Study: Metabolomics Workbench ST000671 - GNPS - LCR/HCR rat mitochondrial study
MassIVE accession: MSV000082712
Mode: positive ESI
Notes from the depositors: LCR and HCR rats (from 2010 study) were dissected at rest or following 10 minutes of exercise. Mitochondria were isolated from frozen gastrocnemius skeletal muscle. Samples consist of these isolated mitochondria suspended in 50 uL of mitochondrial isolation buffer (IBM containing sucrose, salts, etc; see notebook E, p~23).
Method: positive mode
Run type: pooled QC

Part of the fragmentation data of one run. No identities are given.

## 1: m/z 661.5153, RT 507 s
661.3425	9.5
661.3716	4.8
661.3897	2.4
661.4206	7.1
661.4813	11.9
661.5189	100.0
661.5620	19.7
661.5880	15.5
661.6015	4.8

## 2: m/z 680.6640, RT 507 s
59.0630	3.7
383.1409	2.7
407.3154	3.8
409.3269	2.8
439.1973	5.4
495.2675	23.2
551.3246	23.4
607.3957	35.1
663.4572	100.0
680.6697	56.1

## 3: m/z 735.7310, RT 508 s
88.1124	22.5
184.0732	7.0
252.2803	1.9
264.2672	4.6
630.6121	17.7
648.6178	4.2
648.6533	3.9
652.5198	2.4
660.4354	2.0
735.7349	100.0

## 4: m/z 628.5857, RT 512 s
313.2811	9.1
341.3092	14.3
355.3296	8.9
383.3099	19.3
411.3505	18.3
439.3857	8.1
467.4043	4.6
546.3513	3.0
593.5452	63.7
628.5901	100.0

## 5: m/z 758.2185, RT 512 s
147.0648	2.1
221.0836	2.9
281.0502	17.0
326.9647	2.1
341.0181	8.4
355.0697	5.5
415.0383	5.1
429.0887	7.3
503.1073	12.6
758.2210	100.0

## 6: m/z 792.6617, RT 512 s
184.0747	5.0
491.3729	5.6
493.3889	6.1
495.4065	5.0
519.4048	11.0
577.5173	5.1
603.5514	3.3
651.5334	100.0
792.6649	39.9

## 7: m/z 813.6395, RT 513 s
184.0729	100.0
185.0772	8.5
628.5277	15.7
651.5250	44.4
754.4998	11.5
795.6769	49.0

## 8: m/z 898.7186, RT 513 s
88.1121	11.7
184.0695	5.7
577.5296	4.1
651.5505	7.8
781.6218	10.7
793.6220	7.5
811.5611	6.0
838.4893	7.4
840.6998	4.9
898.7213	100.0

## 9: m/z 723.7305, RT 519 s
88.1135	21.1
264.2695	4.6
600.6174	2.0
608.5707	5.5
618.6178	21.7
636.6276	9.7
663.4574	6.0
706.4807	1.9
706.5078	5.0
723.7344	100.0

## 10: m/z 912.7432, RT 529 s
88.1118	4.3
480.3380	1.7
597.4699	2.4
597.4951	8.4
691.5187	2.6
811.5961	3.4
865.5969	4.7
877.7216	38.4
895.7006	2.4
912.7509	100.0

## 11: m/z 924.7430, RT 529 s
599.5071	3.3
651.5246	3.5
924.7449	100.0

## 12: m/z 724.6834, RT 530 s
100.1125	23.2
184.0685	6.5
552.3428	3.7
608.3857	1.9
633.6491	2.0
664.4479	16.9
686.4478	3.1
706.6987	4.2
707.5030	65.5
724.6774	100.0

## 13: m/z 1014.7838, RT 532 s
282.2822	2.8
310.3141	3.6
607.5133	8.5
630.5082	5.9
635.5327	7.1
635.5521	4.3
758.5547	13.7
931.3608	2.4
997.7766	1.8
1014.7958	100.0

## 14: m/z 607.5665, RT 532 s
520.3152	2.3
607.5684	100.0

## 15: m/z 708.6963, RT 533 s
59.0624	9.4
133.0853	4.1
233.1908	3.0
277.2158	7.4
409.3270	6.1
575.5070	3.5
579.3380	3.4
632.6336	5.0
691.4634	32.4
708.6957	100.0

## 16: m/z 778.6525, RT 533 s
221.0442	10.5
387.2924	12.1
473.3305	20.0
551.5036	13.2
637.5146	6.2
637.5386	13.1
725.6055	5.7
743.6235	79.8
761.6345	10.7
778.6626	100.0

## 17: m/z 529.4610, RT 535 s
102.1279	3.4
161.1001	2.3
217.1562	3.9
219.1754	13.1
235.1682	8.1
388.2930	2.1
473.3904	2.6
487.4555	14.8
487.4685	3.0
529.4627	100.0

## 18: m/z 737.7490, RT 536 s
88.1126	17.4
264.2716	5.6
432.2878	8.7
579.5323	27.9
632.6309	17.0
650.6493	13.3
702.5887	20.7
720.5109	10.4
720.5441	6.9
737.7466	100.0

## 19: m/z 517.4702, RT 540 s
133.0857	2.2
517.4687	100.0

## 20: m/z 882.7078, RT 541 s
88.1095	6.8
184.0703	16.5
552.5098	2.4
591.4874	10.1
795.5808	2.9
822.5523	11.9
824.6059	5.9
882.7093	100.0

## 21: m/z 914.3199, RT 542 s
100.1073	20.2
559.4536	63.8
782.5607	18.9
879.7437	80.0
879.7604	100.0
914.3270	81.5

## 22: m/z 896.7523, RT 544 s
184.0731	43.3
197.0793	72.1
627.5461	37.9
713.6777	17.3
808.5923	36.9
809.5642	75.3
809.5763	38.4
809.6039	41.5
836.5618	100.0
861.6725	36.5

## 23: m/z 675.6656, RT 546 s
360.3524	22.1
640.6276	100.0
658.6393	2.7
675.6636	12.6

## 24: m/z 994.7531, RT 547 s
491.3704	8.1
493.3871	3.6
501.3823	2.7
673.5157	5.9
686.5357	2.4
687.5734	2.8
809.6254	3.0
849.6556	4.5
911.4911	3.6
994.7568	100.0

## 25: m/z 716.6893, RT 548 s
59.0621	18.0
135.1116	0.6
446.2068	2.6
575.4798	0.7
575.4948	2.8
601.5286	1.7
609.2763	1.0
699.5550	1.4
699.5961	1.4
716.6926	100.0

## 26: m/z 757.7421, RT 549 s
83.0868	1.4
100.1130	21.6
337.2413	4.9
338.2446	3.7
397.2887	0.9
398.2975	1.0
696.5812	1.1
697.5887	12.3
757.7430	100.0

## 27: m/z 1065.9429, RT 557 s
279.1500	38.2
391.2880	100.0
599.5119	23.6
640.6183	83.8
675.6620	62.5
680.6105	25.1
766.5706	46.7
781.5477	68.9
781.5663	35.3
809.5765	27.4

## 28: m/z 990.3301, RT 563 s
623.5020	5.2
990.3402	100.0

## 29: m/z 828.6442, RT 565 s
579.5345	8.4
623.5065	9.2
645.4843	100.0
743.4793	8.4
768.5444	8.6
769.4768	76.0
810.4930	8.8
811.4622	18.7
811.6210	20.9
828.6555	27.2

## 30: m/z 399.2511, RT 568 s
149.1324	7.0
197.0824	26.8
256.9649	18.0
259.1331	7.4
275.1379	7.6
335.1969	10.5
338.9728	27.5
367.2394	13.2
381.2446	40.7
399.2502	100.0

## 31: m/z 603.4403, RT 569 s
197.0732	3.0
197.0863	6.1
237.1138	1.3
585.4269	19.1
603.4393	100.0

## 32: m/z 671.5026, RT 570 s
197.0792	12.7
671.4996	100.0

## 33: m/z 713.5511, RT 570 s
197.0803	14.5
271.1335	2.7
411.3525	3.4
412.3622	2.5
439.3755	6.1
467.4048	4.0
495.4510	1.8
496.4349	6.9
711.2988	4.4
713.5513	100.0

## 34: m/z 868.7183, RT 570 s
74.1067	3.3
184.0709	21.1
439.3399	16.3
549.5015	59.2
783.5596	87.0
803.4895	77.1
808.6187	44.2
817.5984	100.0

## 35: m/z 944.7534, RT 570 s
463.3699	3.8
491.3745	23.5
501.3947	8.0
599.5020	21.8
759.6277	9.3
771.6182	3.9
781.6380	6.0
788.6385	12.5
799.6675	10.2
944.7479	100.0

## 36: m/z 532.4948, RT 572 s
133.0853	9.3
143.0162	5.7
165.0905	6.0
233.1898	9.9
277.2172	14.9
329.2132	8.3
403.2344	24.2
515.3585	100.0
515.4129	21.1
532.4960	52.0

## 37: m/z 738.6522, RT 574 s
439.3796	28.4
465.3961	19.4
521.4525	16.5
577.5103	18.2
580.5336	16.1
623.5004	8.3
703.5828	13.1
720.7207	40.6
721.4742	43.5
738.6552	100.0

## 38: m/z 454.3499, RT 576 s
88.1132	18.8
100.1149	2.1
237.0195	9.7
263.0164	2.3
413.2675	100.0

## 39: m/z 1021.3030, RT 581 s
59.0619	4.3
264.2664	1.3
620.5799	0.7
651.5195	1.4
1021.3073	100.0

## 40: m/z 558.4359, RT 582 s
88.1126	12.0
475.0205	11.2
498.1830	11.5
558.4302	100.0

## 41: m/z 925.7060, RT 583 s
725.5745	6.8
740.5923	19.8
768.5814	8.8
769.5980	100.0
780.6384	8.9
785.5870	7.4
825.6260	14.6
865.5749	13.6
879.6967	15.1
925.7049	98.6

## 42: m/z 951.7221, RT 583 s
682.5173	7.6
751.5934	8.3
766.6068	26.1
794.6003	10.0
795.6103	100.0
805.6274	14.0
806.6394	25.5
851.6329	38.8
905.7182	26.5
951.7247	100.0

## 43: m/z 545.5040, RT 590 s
123.1138	2.3
155.1315	2.1
380.9932	1.6
414.2648	1.7
425.1883	1.7
462.2624	2.4
472.4075	1.2
485.1497	1.2
508.9649	4.0
545.5023	100.0

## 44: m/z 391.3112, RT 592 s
71.0874	2.6
113.1328	2.5
121.0281	2.2
149.0228	100.0
167.0328	13.8
261.1462	2.6
279.1593	7.8

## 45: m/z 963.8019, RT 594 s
59.0599	1.7
100.1108	2.9
291.2291	3.4
545.4981	1.4
655.4942	7.3
818.7075	2.3
826.4493	1.8
864.6775	1.8
946.7143	2.5
963.7953	100.0

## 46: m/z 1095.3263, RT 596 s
59.0624	3.8
506.2741	2.3
1059.8638	9.8
1059.9349	13.0
1076.9518	9.9
1086.7192	9.9
1095.3337	100.0

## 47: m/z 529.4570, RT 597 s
88.1133	3.9
102.1335	6.2
139.1211	4.8
417.3408	12.6
529.4571	100.0

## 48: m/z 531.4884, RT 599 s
123.1161	0.6
351.1381	3.0
494.9468	3.5
531.4894	100.0

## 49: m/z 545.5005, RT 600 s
365.1485	7.8
545.5043	100.0

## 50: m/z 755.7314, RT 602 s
682.6473	13.5
755.7352	100.0

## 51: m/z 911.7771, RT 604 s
59.0616	3.6
566.2349	1.7
818.5169	9.5
826.6832	13.4
826.6989	5.8
829.5790	5.1
832.5379	8.3
834.5477	5.2
848.5612	5.2
911.7711	100.0

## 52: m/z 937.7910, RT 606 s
59.0600	3.3
599.4941	1.7
852.7108	30.2
852.7571	1.2
877.6964	2.1
877.7252	6.3
879.7402	1.4
937.7892	100.0

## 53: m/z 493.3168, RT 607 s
102.1274	50.1
103.1311	14.6
493.3123	100.0

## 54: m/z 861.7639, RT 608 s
59.0635	2.3
184.0764	2.0
563.5302	1.8
575.4957	4.5
602.5241	2.2
743.4517	1.2
760.5762	6.9
760.6193	1.9
774.5774	4.4
861.7578	100.0

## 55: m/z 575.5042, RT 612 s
79.0525	1.9
123.1211	0.8
575.5058	100.0

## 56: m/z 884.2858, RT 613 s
579.8165	26.9
580.8311	20.7
581.8380	9.8
610.8616	2.5
611.4859	3.3
611.8727	14.2
612.8765	6.2
612.9047	3.0
613.8845	4.6
884.2793	100.0

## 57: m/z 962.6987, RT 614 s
877.7010	12.6
877.7308	32.0
893.7163	0.9
902.7560	2.7
904.7469	37.9
904.7938	1.8
953.7886	3.7
962.7045	100.0

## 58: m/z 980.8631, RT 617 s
100.1127	6.3
291.2315	3.6
551.5090	1.0
655.4803	1.1
655.5052	2.0
945.7698	1.8
945.8210	1.8
963.7285	25.3
977.6467	1.4
980.8638	100.0

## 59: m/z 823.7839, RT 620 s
521.4563	2.9
522.4666	4.2
523.4705	19.2
524.4739	27.7
549.4887	52.5
550.4898	100.0
551.5067	24.7
552.5062	45.1
577.5133	14.9
578.5242	38.0

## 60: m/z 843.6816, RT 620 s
184.0712	5.0
843.6867	100.0

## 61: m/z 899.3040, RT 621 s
287.2390	11.6
551.5013	22.1
577.5181	100.0
578.5184	14.9
599.5009	23.1
625.5184	63.6
626.5202	10.1
881.7651	28.9
882.7368	7.5
882.7740	8.9

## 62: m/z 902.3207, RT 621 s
597.8665	16.3
601.5205	44.5
602.5198	100.0
603.5361	42.6
604.5406	52.2
605.5435	4.4
613.8880	10.6
628.5490	3.7
884.7724	13.1
902.3202	36.4

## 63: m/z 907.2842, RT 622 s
602.5201	6.0
603.5330	9.1
604.8349	24.2
605.8387	18.2
607.8621	9.1
613.9013	12.2
623.4935	27.6
624.5188	35.3
626.5298	9.2
907.2780	100.0

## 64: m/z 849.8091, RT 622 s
548.4761	2.4
549.4886	4.4
550.4884	8.6
551.5022	22.9
552.5075	46.9
575.5029	40.6
576.5067	100.0
577.5193	3.4
578.5214	7.6
604.5364	3.2

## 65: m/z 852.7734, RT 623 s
552.4890	18.8
554.5120	5.6
576.5082	5.8
576.5256	5.8
577.5328	8.6
578.5213	20.9
579.5113	9.6
579.5232	5.8
817.6608	32.0
852.7846	100.0

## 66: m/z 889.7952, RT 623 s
59.0624	14.1
265.2497	1.8
590.5146	7.9
879.7379	32.1
889.8035	100.0

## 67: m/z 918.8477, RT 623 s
612.8848	10.4
613.8900	100.0
614.8966	17.2

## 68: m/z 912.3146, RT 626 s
606.8476	2.0
607.8546	25.5
608.8596	30.4
609.8669	26.4
610.8734	20.0
611.8806	14.5
612.8806	10.2
613.8931	4.1
912.3146	100.0

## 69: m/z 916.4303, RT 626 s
610.8727	13.0
611.8782	100.0
612.8852	91.2
613.8911	43.8
614.8943	5.6

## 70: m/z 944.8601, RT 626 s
59.0624	1.3
88.1102	3.4
88.1163	3.6
944.8520	100.0

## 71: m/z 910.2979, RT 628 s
605.8394	14.4
606.8359	18.3
607.8579	18.4
609.8577	7.5
609.8809	16.5
610.8676	8.4
611.8989	6.5
613.8993	6.5
905.7662	6.8
910.3024	100.0

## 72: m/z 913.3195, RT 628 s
591.5374	1.6
607.8489	2.0
608.8583	19.3
609.8639	22.6
610.8748	26.0
611.8809	14.2
612.8852	4.2
613.9005	3.1
910.3851	1.7
913.3174	100.0

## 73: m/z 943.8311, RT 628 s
942.8370	5.1
943.5913	5.1
943.6240	3.0
943.6888	11.1
943.7736	100.0
943.8214	25.6
943.8948	2.0
943.9252	2.0

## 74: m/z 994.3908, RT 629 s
88.1164	20.6
994.3830	100.0

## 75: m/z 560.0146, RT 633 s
57.0722	1.2
123.1162	1.8
522.9769	12.2
560.0223	100.0

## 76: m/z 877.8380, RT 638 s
575.5036	46.0
576.5071	70.2
577.5172	33.6
578.5211	63.1
579.5344	44.6
580.5380	70.9
603.5349	49.0
604.5370	100.0
605.5648	5.3
860.7778	7.9

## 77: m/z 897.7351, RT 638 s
882.7451	3.1
897.7346	100.0

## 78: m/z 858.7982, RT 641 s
573.4750	17.8
575.5043	95.2
577.5074	24.6
577.5521	6.5
601.5125	100.0
752.7363	28.4
763.5134	11.2
775.5292	9.4
798.4821	12.7
825.8208	55.1

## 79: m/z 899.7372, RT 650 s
57.0707	2.3
600.4974	15.0
616.5573	15.2
798.7933	8.7
839.5256	8.9
843.8067	13.4
899.7299	100.0

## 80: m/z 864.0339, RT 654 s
563.5353	21.5
564.5441	59.3
576.5034	5.1
577.5156	14.4
578.5225	15.4
589.5555	49.1
590.5552	100.0
846.7754	5.3
846.8170	14.1
846.8403	6.8

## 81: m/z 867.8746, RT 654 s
579.5336	65.0
580.5367	100.0

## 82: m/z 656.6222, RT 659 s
193.1972	3.3
252.9772	6.9
309.0497	15.5
369.3501	100.0
439.3659	6.6
439.3864	9.0
467.4126	3.8
591.3815	24.8
621.4260	17.1
656.6139	31.1

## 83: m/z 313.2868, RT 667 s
91.0554	77.3
149.0229	100.0
183.1022	4.6
184.0988	6.1
205.0870	22.6
222.1330	3.6
239.0742	3.7
269.0343	3.4
296.1999	8.3
313.2846	23.1

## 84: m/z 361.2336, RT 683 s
128.9527	2.5
180.9784	2.8
240.9855	4.6
240.9989	3.0
257.0012	2.4
278.9529	2.7
300.8857	3.4
301.0442	4.9
326.1195	2.2
361.2350	100.0

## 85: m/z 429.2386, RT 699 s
88.1156	6.4
103.1352	9.0
165.0887	10.5
244.8911	4.3
272.1538	18.5
290.8723	4.6
322.9996	4.9
347.0184	5.1
384.2740	8.0
429.2402	100.0

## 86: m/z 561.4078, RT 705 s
501.1117	100.0

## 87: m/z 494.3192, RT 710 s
88.1140	1.4
102.1284	13.9
103.1309	6.2
494.3161	100.0

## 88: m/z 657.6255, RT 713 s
123.1149	1.5
282.0102	2.8
309.0487	7.6
310.0456	7.1
439.3847	2.9
440.3797	7.6
592.3787	18.2
622.4193	8.7
640.4220	2.8
657.6263	100.0

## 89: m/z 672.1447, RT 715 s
123.1173	3.3
444.8538	1.6
611.9210	1.9
672.1467	100.0

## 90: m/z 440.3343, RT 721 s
88.1110	40.6
102.1299	100.0
149.0151	30.2
256.9564	59.5
259.9392	74.8
270.0723	40.7
355.1385	52.5
379.9765	48.2
380.0315	48.2
380.1677	36.2

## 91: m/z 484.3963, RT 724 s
88.1147	7.0
102.1279	24.8
259.9746	13.7
484.3976	100.0

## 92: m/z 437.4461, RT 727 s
88.1124	85.2
256.9629	25.5
350.3358	29.8
377.1933	71.2
437.4448	100.0

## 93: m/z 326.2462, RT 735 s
87.0445	3.4
88.1125	100.0
107.9663	17.8
175.0953	13.0
265.9552	45.9
309.2327	6.5

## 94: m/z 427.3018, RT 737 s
88.1137	16.8
104.9892	9.9
180.9747	9.3
262.9799	64.9
315.1775	15.9
338.9673	10.2
344.9835	100.0
345.0322	15.4
366.9555	10.6
427.3055	88.5

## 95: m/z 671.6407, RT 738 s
88.1120	1.9
123.1185	2.1
281.1517	1.7
413.2642	1.4
487.2870	1.1
611.3325	0.6
634.6074	1.3
635.1021	3.4
635.5820	1.3
671.6436	100.0

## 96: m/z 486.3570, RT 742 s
88.1118	20.6
486.3518	100.0

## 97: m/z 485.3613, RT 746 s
59.0612	25.3
88.1141	7.7
102.1291	100.0

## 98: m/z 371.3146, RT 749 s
59.0614	46.5
88.1112	85.2
102.1254	17.5
129.0544	29.5
371.3146	100.0

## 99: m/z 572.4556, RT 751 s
102.1288	10.2
252.9886	13.8
302.1546	7.5
355.2776	19.1
413.2629	16.2
414.2682	100.0
472.1579	9.4
521.3053	24.7
537.3643	10.0
555.4225	22.1

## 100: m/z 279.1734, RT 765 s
88.1125	4.6
98.9756	100.0
149.0238	31.4
158.9964	64.1
159.0331	74.4
201.0457	22.7
205.0833	4.1
219.0195	4.3
219.0533	39.8
219.0900	30.7
